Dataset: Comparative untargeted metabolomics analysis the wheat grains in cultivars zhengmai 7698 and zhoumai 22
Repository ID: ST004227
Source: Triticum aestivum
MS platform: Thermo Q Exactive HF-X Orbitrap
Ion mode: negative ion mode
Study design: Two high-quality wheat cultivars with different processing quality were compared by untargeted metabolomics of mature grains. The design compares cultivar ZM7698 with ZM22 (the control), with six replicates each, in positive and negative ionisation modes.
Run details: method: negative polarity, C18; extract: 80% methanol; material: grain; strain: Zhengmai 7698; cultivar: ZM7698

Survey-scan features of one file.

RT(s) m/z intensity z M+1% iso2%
246 136.8620 1.4e6 - - -
246 231.9315 1.2e6 - - -
248 190.9280 5.3e6 - - -
248 282.0846 4.5e6 - - -
248 137.0234 3.3e6 - - -
248 134.8644 4.8e6 - - -
248 207.9308 2.6e6 - - -
249 267.0733 1.1e6 1 11 -
249 146.9377 1.8e6 - - -
255 141.0184 1.4e6 - - -
255 132.8668 4.4e6 - - -
256 182.0453 7.1e6 1 9 -
257 132.8669 4.4e6 - - -
258 138.0551 2.1e6 1 8 -
258 141.0184 1.4e6 - - -
260 141.0184 1.3e6 - - -
261 132.8668 4.3e6 - - -
262 141.0184 1.4e6 - - -
265 141.0184 1.4e6 - - -
266 114.9505 1.1e6 - - -
268 198.9359 5.5e6 - - -
268 137.0234 3.3e6 - - -
268 141.0184 1.4e6 - - -
270 158.9778 2.5e6 - - -
273 137.0234 3.4e6 - - -
275 146.9603 1.8e6 - - -
276 235.9260 5.2e6 - - -
276 164.9266 1.5e6 - - -
276 141.0184 1.3e6 - - -
277 411.0606 3.0e6 1 15 -
278 334.0771 1.7e6 - - -
279 248.9605 1.8e6 - - -
279 205.0350 1.7e6 1 9 -
280 144.0657 5.6e6 - - -
280 144.0445 3.8e6 - - -
281 142.0500 3.0e6 1 7 -
281 241.0353 2.8e6 1 10 -
281 157.0109 2.0e6 - - -
281 257.0779 1.6e6 - - -
281 263.0174 1.5e6 1 9 -
281 325.1074 1.5e6 - - -
281 207.0771 1.5e6 1 10 -
281 153.0548 1.4e6 - - -
281 353.1091 1.1e6 - - -
281 641.1938 3.6e6 1 28 7
281 631.1651 2.0e6 1 26 34
281 197.0451 1.2e6 - - -
282 144.0656 5.5e6 1 8 -
282 147.0653 3.5e6 1 7 -
283 128.0343 1.7e6 - - -
284 350.0881 6.0e6 1 17 -
284 309.1195 2.6e6 1 19 -
284 306.0983 1.7e6 - - -
284 418.0757 1.4e6 - - -
284 333.0807 1.1e6 - - -
284 204.0872 2.6e6 - - -
284 833.2578 2.5e6 1 45 -
284 855.2388 1.4e6 - - -
285 976.2939 1.3e6 1 36 -
285 807.1807 1.2e6 1 38 -
285 283.0684 7.3e6 1 13 -
285 709.1523 6.2e6 1 26 12
285 1273.3850 5.8e6 1 64 25
285 265.0928 5.8e6 1 11 -
285 683.1574 5.2e6 1 30 35
285 679.1178 4.5e6 1 35 16
285 891.2988 2.3e6 1 48 -
285 688.1949 2.2e6 1 34 -
285 777.1399 2.1e6 1 33 -
285 829.1622 1.9e6 1 32 -
285 723.1674 1.8e6 1 35 -
285 383.1194 1.5e6 - - -
285 625.4711 1.4e6 - - -
285 156.2992 1.4e6 - - -
285 799.2527 1.0e6 1 44 -
285 1319.3911 1.0e6 - - -
286 331.0670 6.3e6 1 15 -
286 267.0734 5.6e6 1 11 -
286 715.2296 3.4e6 1 32 11
286 755.1580 3.2e6 1 31 15
286 625.4870 2.9e6 1 29 -
286 724.1165 2.9e6 1 51 17
286 151.0251 2.2e6 - - -
286 624.8946 1.5e6 - - -
286 678.1104 1.3e6 - - -
286 467.1404 1.1e6 - - -
286 139.0026 1.1e6 - - -
287 624.9255 1.6e6 - - -
287 729.1635 1.4e6 1 25 -
287 737.2137 1.0e6 - - -
287 1281.4139 3.2e6 1 52 28
287 624.9127 3.0e6 - - -
287 131.0339 2.7e6 - - -
287 715.1677 2.1e6 - - -
287 741.2462 1.4e6 1 38 -
287 493.1206 1.4e6 - - -
287 221.4946 1.0e6 - - -
288 691.1863 6.9e6 1 26 -
288 509.1511 6.8e6 1 25 -
288 531.1336 3.2e6 1 25 -
288 499.1226 2.4e6 1 22 32
288 625.1214 2.4e6 - - -
288 791.1854 2.1e6 - - -
288 677.1908 1.8e6 1 27 -
288 417.1402 1.5e6 - - -
288 1303.3946 1.4e6 1 51 -
288 817.2626 1.4e6 - - -
288 449.1421 1.4e6 - - -
288 577.1389 1.2e6 - - -
288 459.1722 2.6e6 1 18 -
288 413.1665 2.6e6 1 22 -
288 223.0644 1.2e6 - - -
288 427.1460 1.2e6 - - -
288 713.1689 1.1e6 1 37 -
289 345.0938 5.8e6 1 16 -
289 115.0389 2.3e6 - - -
289 359.1097 1.9e6 1 14 -
289 232.0823 1.4e6 - - -
289 141.0183 1.2e6 - - -
290 493.1564 4.5e6 1 20 -
290 173.0448 3.3e6 - - -
290 257.0779 1.2e6 - - -
290 385.1165 1.1e6 - - -
290 173.0812 2.0e6 - - -
290 299.0773 1.2e6 - - -
291 397.1354 2.2e6 1 17 -
291 249.0616 1.1e6 - - -
292 440.0814 3.8e6 1 16 -
292 485.1878 3.6e6 1 24 -
292 317.0702 3.1e6 1 12 -
292 439.1823 3.0e6 1 18 -
292 296.0997 1.2e6 - - -
292 316.1039 1.1e6 - - -
293 141.0184 1.3e6 - - -
293 323.1349 3.0e6 1 14 -
294 164.0709 7.4e6 - - -
294 277.0598 3.8e6 1 12 32
294 341.0915 3.2e6 1 15 -
294 355.0764 1.8e6 1 17 -
294 331.1151 1.2e6 - - -
294 411.0607 1.0e6 - - -
294 175.0605 7.5e6 1 8 -
294 363.0913 5.7e6 1 13 -
294 144.9909 2.6e6 - - -
294 225.0403 2.6e6 1 9 -
294 123.0077 1.7e6 - - -
294 222.0770 1.2e6 - - -
296 139.0027 1.1e6 - - -
296 335.1352 2.1e6 1 14 -
296 117.0546 1.5e6 - - -
297 282.9898 3.4e6 1 10 -
297 242.9435 2.7e6 - - -
297 225.0879 1.6e6 - - -
297 337.1144 1.1e6 - - -
298 367.1248 6.8e6 1 14 -
298 352.0890 1.3e6 - - -
299 212.0562 2.2e6 - - -
299 331.1038 1.7e6 - - -
299 309.1196 7.2e6 1 13 -
299 411.1513 1.4e6 - - -
299 395.0654 1.3e6 - - -
299 351.1308 1.2e6 - - -
300 315.0725 6.4e6 1 15 -
300 769.2419 6.3e6 1 35 13
300 491.1413 3.3e6 1 22 -
300 198.0768 1.4e6 - - -
300 377.1079 1.1e6 - - -
300 181.0501 3.9e6 1 9 -
300 161.0448 3.8e6 - - -
300 329.0882 3.0e6 1 17 -
300 294.0300 2.8e6 1 14 -
300 521.1517 2.3e6 1 23 -
300 300.0468 1.5e6 - - -
301 300.1104 5.3e6 1 14 -
301 343.1159 4.9e6 1 16 -
301 494.1411 2.1e6 - - -
301 389.1218 1.5e6 - - -
301 365.0982 1.5e6 - - -
301 170.0452 1.5e6 - - -
301 147.0443 1.2e6 - - -
301 322.0925 1.0e6 - - -
302 385.0827 2.8e6 1 17 -
302 441.1618 1.9e6 1 20 -
302 386.1093 1.2e6 - - -
302 419.1682 1.1e6 - - -
302 479.1776 1.1e6 - - -
303 196.0611 3.8e6 - - -
303 382.1007 3.7e6 1 15 -
303 448.1440 3.5e6 1 18 -
303 357.0895 1.8e6 - - -
303 629.1708 3.7e6 1 29 -
303 675.1766 2.4e6 1 33 -
304 146.0814 5.4e6 - - -
304 666.1903 3.2e6 1 29 -
304 335.0776 1.7e6 - - -
304 276.0622 1.7e6 - - -
304 459.1967 1.5e6 - - -
304 302.0561 1.4e6 - - -
304 308.0729 1.2e6 - - -
304 199.0219 1.2e6 - - -
